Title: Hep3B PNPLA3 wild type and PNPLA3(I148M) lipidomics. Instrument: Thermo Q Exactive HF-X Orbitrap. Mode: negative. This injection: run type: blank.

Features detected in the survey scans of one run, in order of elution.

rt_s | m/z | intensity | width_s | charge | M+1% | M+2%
563 | 870.0058 | 2.3e4 | 49 | - | - | -
564 | 867.0067 | 3.9e4 | 62 | - | - | -
564 | 797.6001 | 2.0e4 | 45 | - | - | -
565 | 865.0104 | 2.0e4 | 7 | - | - | -
566 | 743.1404 | 3.0e4 | 9 | 2 | 50 | -
567 | 947.1824 | 6.5e4 | 13 | - | - | -
567 | 948.1832 | 6.3e4 | 8 | 1 | 76 | 44
567 | 744.1408 | 3.0e4 | 6 | - | - | -
567 | 745.1383 | 2.5e4 | 7 | 1 | 35 | -
568 | 749.6027 | 2.9e4 | 23 | - | - | -
568 | 739.0898 | 2.9e4 | 49 | - | - | -
568 | 872.0035 | 2.2e4 | 18 | - | - | -
569 | 383.1897 | 2.1e4 | 38 | - | - | -
571 | 715.6128 | 2.9e4 | 62 | - | - | -
572 | 871.0007 | 4.3e4 | 94 | - | - | -
573 | 932.1527 | 4.0e4 | 5 | 1 | 69 | 49
573 | 931.1517 | 3.8e4 | 14 | - | - | -
575 | 833.0459 | 5.9e4 | 113 | - | - | -
576 | 741.0872 | 2.0e4 | 42 | - | - | -
577 | 904.9620 | 3.0e4 | 24 | - | - | -
577 | 872.9980 | 2.9e4 | 87 | - | - | -
577 | 797.0873 | 2.5e4 | 8 | - | - | -
577 | 301.8885 | 2.0e4 | 40 | - | - | -
578 | 802.0840 | 2.7e4 | 31 | - | - | -
578 | 805.0763 | 2.1e4 | 20 | - | - | -
578 | 858.9719 | 2.0e4 | 54 | - | - | -
578 | 1363.0361 | 2.0e4 | 22 | - | - | -
579 | 719.0680 | 3.5e4 | 42 | 1 | 41 | -
579 | 213.9822 | 2.6e4 | 34 | - | - | -
579 | 681.6156 | 2.6e4 | 26 | - | - | -
579 | 693.0339 | 2.2e4 | 4 | - | - | -
579 | 804.0808 | 2.2e4 | 23 | - | - | -
579 | 625.1110 | 2.1e4 | 29 | - | - | -
580 | 1070.2112 | 2.8e4 | 7 | - | - | -
580 | 831.0484 | 2.7e4 | 41 | - | - | -
580 | 468.8964 | 2.3e4 | 15 | - | - | -
580 | 819.0176 | 2.0e4 | 12 | - | - | -
580 | 898.0372 | 2.0e4 | 7 | - | - | -
581 | 837.0399 | 6.3e4 | 89 | 1 | 45 | -
581 | 440.8888 | 2.1e4 | 21 | - | - | -
